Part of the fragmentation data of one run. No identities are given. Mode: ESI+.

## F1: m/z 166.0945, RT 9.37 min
- 81.0429  5
- 83.0601  4
- 84.0428  3
- 107.0596  5
- 123.0920  3
- 124.0861  100
- 125.0856  10
- 148.0862  6
- 149.0874  3
- 151.0523  2
- 166.0979  87

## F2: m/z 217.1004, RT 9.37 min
- 80.9460  16
- 82.9449  11
- 90.9790  4
- 123.0783  5
- 153.0513  3
- 159.0916  3
- 173.9921  4
- 176.1135  3
- 184.0987  3
- 215.0952  5
- 217.1037  100

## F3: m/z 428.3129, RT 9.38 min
- 90.9781  33
- 125.1337  10
- 133.0360  9
- 140.0665  9
- 147.0126  9
- 168.0372  10
- 170.0326  9
- 175.0285  9
- 177.0929  10
- 194.0971  8
- 204.1175  10
- 207.1037  10
- 226.9508  100
- 233.0237  9
- 243.9390  8
- 259.0051  19
- 280.0226  9
- 301.1798  9
- 312.8957  9
- 361.1622  8
- 409.3016  8
- 428.3083  63

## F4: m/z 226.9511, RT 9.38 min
- 90.9761  100
- 117.9799  3
- 127.0754  2
- 155.9750  3
- 158.0263  4
- 158.9335  3
- 158.9621  22
- 163.1230  3
- 181.0995  2
- 186.9769  4

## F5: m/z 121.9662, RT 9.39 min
- 121.9644  100
- 122.0733  34
- 122.0956  99

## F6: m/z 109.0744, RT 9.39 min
- 108.0574  6
- 108.0813  23
- 109.0756  100

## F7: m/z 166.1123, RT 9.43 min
- 83.0587  2
- 84.0426  3
- 93.1077  2
- 101.0771  3
- 105.0046  2
- 107.0582  5
- 108.0791  2
- 109.0732  2
- 120.0783  2
- 124.0858  100
- 125.0765  7
- 125.0892  7
- 132.0514  2
- 148.0880  12
- 151.0143  4

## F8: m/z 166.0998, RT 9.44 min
- 80.9481  2
- 84.0453  4
- 95.0400  2
- 107.0611  5
- 122.0622  3
- 124.0869  93
- 125.0735  6
- 126.0717  2
- 137.1058  2
- 147.0875  2
- 148.0690  2
- 149.0708  2
- 164.1617  3
- 166.0982  100

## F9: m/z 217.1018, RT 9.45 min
- 80.9458  30
- 82.9435  3
- 90.9747  9
- 110.0828  3
- 120.9904  7
- 133.9765  4
- 148.0153  4
- 150.0076  3
- 159.0916  3
- 175.1137  5
- 176.1155  4
- 215.1230  4
- 217.1045  100

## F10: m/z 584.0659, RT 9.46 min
- 87.0446  14
- 90.9759  18
- 97.0716  12
- 109.8606  14
- 193.0914  12
- 195.9686  60
- 206.1440  13
- 213.9956  14
- 261.1586  12
- 293.2073  13
- 294.9489  15
- 295.8975  13
- 323.7304  15
- 331.9539  21
- 332.1708  13
- 386.9633  19
- 399.9352  18
- 414.9776  13
- 494.8900  14
- 545.3746  14
- 575.0691  15
- 582.3677  100

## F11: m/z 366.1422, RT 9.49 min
- 91.9799  20
- 129.0898  22
- 132.9849  16
- 139.1292  28
- 148.0116  19
- 163.0038  28
- 169.9803  16
- 170.0210  18
- 172.9934  16
- 175.0290  23
- 185.8275  16
- 195.9721  28
- 213.1437  22
- 229.0068  16
- 231.0591  19
- 252.8753  25
- 254.9350  17
- 303.1721  16
- 303.1980  22
- 321.9200  18
- 347.2155  16
- 366.1448  100

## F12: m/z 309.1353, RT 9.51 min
- 80.9491  71
- 137.0198  61
- 137.0636  68
- 147.0894  45
- 157.9809  53
- 158.0735  47
- 158.9638  58
- 162.9727  79
- 169.0488  45
- 172.9864  79
- 175.0071  61
- 179.0542  50
- 190.0238  61
- 193.0806  53
- 193.1269  71
- 228.2282  76
- 241.0486  71
- 241.9799  97
- 251.0790  63
- 279.2154  53
- 307.1536  100
- 307.1989  63

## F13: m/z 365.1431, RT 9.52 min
- 90.9768  100
- 121.0633  24
- 158.9711  59
- 179.0706  34
- 187.1528  26
- 217.1169  16
- 223.0929  15
- 224.0973  19
- 226.9539  24
- 231.0794  15
- 247.0955  21
- 268.1455  16
- 277.1006  15
- 294.9346  21
- 304.1049  33
- 305.2315  24
- 307.1399  24
- 363.1563  17
- 363.1815  23

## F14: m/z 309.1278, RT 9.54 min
- 90.9766  6
- 109.1012  6
- 123.0773  6
- 152.0707  8
- 158.9505  7
- 161.1145  6
- 172.0354  7
- 177.1473  6
- 189.0636  9
- 191.0162  6
- 209.0391  8
- 233.1589  8
- 238.9497  6
- 261.1567  7
- 267.0588  6
- 267.0865  8
- 268.1239  9
- 280.1533  8
- 307.1522  17
- 307.1869  13
- 307.2222  7
- 309.1308  100

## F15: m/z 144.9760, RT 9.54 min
- 85.0395  5
- 121.9659  100
- 122.9706  3
- 123.9624  6
- 131.9622  11

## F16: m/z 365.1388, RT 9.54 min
- 90.9758  32
- 97.0643  4
- 148.0042  4
- 158.9637  31
- 162.0647  4
- 188.0061  4
- 208.1014  4
- 221.1102  4
- 223.0295  4
- 226.9537  22
- 230.9776  6
- 237.1180  4
- 243.0929  4
- 265.8090  4
- 295.8958  5
- 323.1626  5
- 345.1981  6
- 363.0107  5
- 363.1795  16
- 363.2356  5
- 363.2954  6
- 365.1364  100

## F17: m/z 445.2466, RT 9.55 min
- 80.9439  9
- 128.9535  6
- 152.9638  9
- 181.0832  7
- 193.1946  8
- 195.9609  6
- 201.1627  6
- 222.9602  6
- 233.1520  8
- 263.9567  12
- 263.9944  8
- 280.1116  7
- 324.9733  8
- 331.9564  7
- 332.9515  7
- 376.9892  6
- 399.2369  16
- 443.0280  7
- 443.2256  25
- 443.2899  28
- 443.3345  100
- 445.2403  84

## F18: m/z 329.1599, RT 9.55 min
- 90.9582  5
- 90.9744  32
- 123.0480  10
- 124.0898  7
- 134.0213  7
- 135.0035  6
- 137.0607  9
- 158.9626  21
- 162.9118  10
- 180.0399  6
- 197.9376  10
- 207.1251  20
- 225.0699  5
- 239.0959  5
- 240.9783  7
- 255.1210  14
- 263.9579  6
- 270.3217  9
- 271.0620  5
- 284.1362  6
- 312.3305  10
- 329.1575  100

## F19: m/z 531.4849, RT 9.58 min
- 81.0690  13
- 87.9769  14
- 90.9775  49
- 99.0787  15
- 139.9322  17
- 158.9637  45
- 161.1093  18
- 173.0306  14
- 195.9686  26
- 226.9538  100
- 237.1129  13
- 252.1315  13
- 259.0015  19
- 282.9474  13
- 296.2677  17
- 322.1298  16
- 325.1215  14
- 344.1562  16
- 360.9855  13
- 368.9565  13
- 393.1908  14
- 516.3133  14

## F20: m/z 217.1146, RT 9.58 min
- 80.9471  100
- 90.9758  60
- 135.0904  20
- 173.9875  20
- 175.0961  15

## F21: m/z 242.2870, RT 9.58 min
- 85.1001  4
- 88.0745  6
- 107.9670  5
- 127.1410  6
- 152.9687  5
- 161.0542  6
- 165.0664  8
- 172.9908  6
- 187.0976  4
- 191.0331  5
- 195.9714  6
- 213.9589  7
- 214.9808  7
- 242.2844  100

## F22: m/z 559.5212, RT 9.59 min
- 90.9764  17
- 117.0947  13
- 135.0948  10
- 158.1266  9
- 158.9624  10
- 169.0811  10
- 186.9909  8
- 217.9189  10
- 226.9491  26
- 245.0752  11
- 248.1160  8
- 258.0087  13
- 284.8008  9
- 298.9363  10
- 321.1463  12
- 368.9538  8
- 457.2798  16
- 515.3239  17
- 556.4077  9
- 557.2783  14
- 557.3718  14
- 559.5182  100

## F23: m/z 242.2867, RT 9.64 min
- 82.9430  7
- 106.9488  6
- 117.0542  5
- 135.0523  4
- 152.9660  6
- 158.9671  8
- 173.9886  9
- 175.9547  5
- 195.9679  7
- 201.1295  6
- 242.2844  100

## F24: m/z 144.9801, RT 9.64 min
- 103.9546  3
- 121.9662  100
- 123.9619  3
- 131.9624  14
- 144.9816  25

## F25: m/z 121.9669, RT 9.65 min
- 98.9474  16
- 103.9549  12
- 121.9660  100

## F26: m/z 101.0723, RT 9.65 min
- 83.0860  12
- 101.0701  100

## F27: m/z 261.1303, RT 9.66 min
- 90.9769  20
- 99.0431  4
- 106.0120  5
- 107.9686  4
- 126.0246  16
- 138.1019  6
- 151.0676  4
- 184.0886  5
- 186.1041  5
- 191.8990  7
- 192.9083  5
- 193.0172  4
- 194.0781  5
- 205.1971  6
- 206.1320  6
- 212.1026  4
- 218.1352  5
- 219.1622  4
- 245.0853  4
- 259.1332  3
- 259.1522  5
- 261.1337  100

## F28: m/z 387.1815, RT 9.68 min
- 82.9460  32
- 90.9767  26
- 98.0609  18
- 157.0234  19
- 169.0330  70
- 190.0236  38
- 191.0166  37
- 195.9612  22
- 249.0932  24
- 252.8723  25
- 255.1233  22
- 258.9987  32
- 301.1559  21
- 309.2944  20
- 311.1358  26
- 311.1625  24
- 318.1279  21
- 319.0100  19
- 341.1900  32
- 342.1977  32
- 385.1876  49
- 385.2580  100

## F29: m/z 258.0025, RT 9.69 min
- 87.9788  4
- 90.9770  100
- 95.0599  5
- 104.0066  6
- 120.9902  10
- 121.1058  6
- 125.0700  4
- 134.0910  5
- 135.0933  4
- 148.0073  6
- 159.1379  5
- 190.0231  15
- 190.9085  5
- 191.0392  4
- 214.1285  4
- 216.1315  4
- 218.0968  5
- 239.1167  5
- 256.1588  5
- 256.2057  4
- 256.2412  5
- 256.2641  10

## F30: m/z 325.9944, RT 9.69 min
- 87.9761  6
- 90.9762  100
- 104.0101  6
- 137.0533  5
- 155.0724  7
- 158.9630  37
- 161.1327  7
- 170.0244  5
- 173.9915  7
- 190.0208  12
- 190.8991  8
- 195.9544  6
- 203.0822  6
- 211.0508  5
- 237.0892  6
- 255.9283  5
- 256.9719  8
- 258.1123  8
- 283.9736  5
- 284.1328  5
- 309.2448  6
- 324.1696  8

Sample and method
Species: Homo sapiens
Mass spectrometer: impact
Preparation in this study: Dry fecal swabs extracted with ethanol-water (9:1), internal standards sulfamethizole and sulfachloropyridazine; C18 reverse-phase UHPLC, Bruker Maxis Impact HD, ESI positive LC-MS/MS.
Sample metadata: material: feces; clinical group: healthy; method: C18 reverse phase, ESI positive, Maxis Impact HD; extract: ethanol-water (9:1); time: day 12
Dataset: Malawi Legume Study
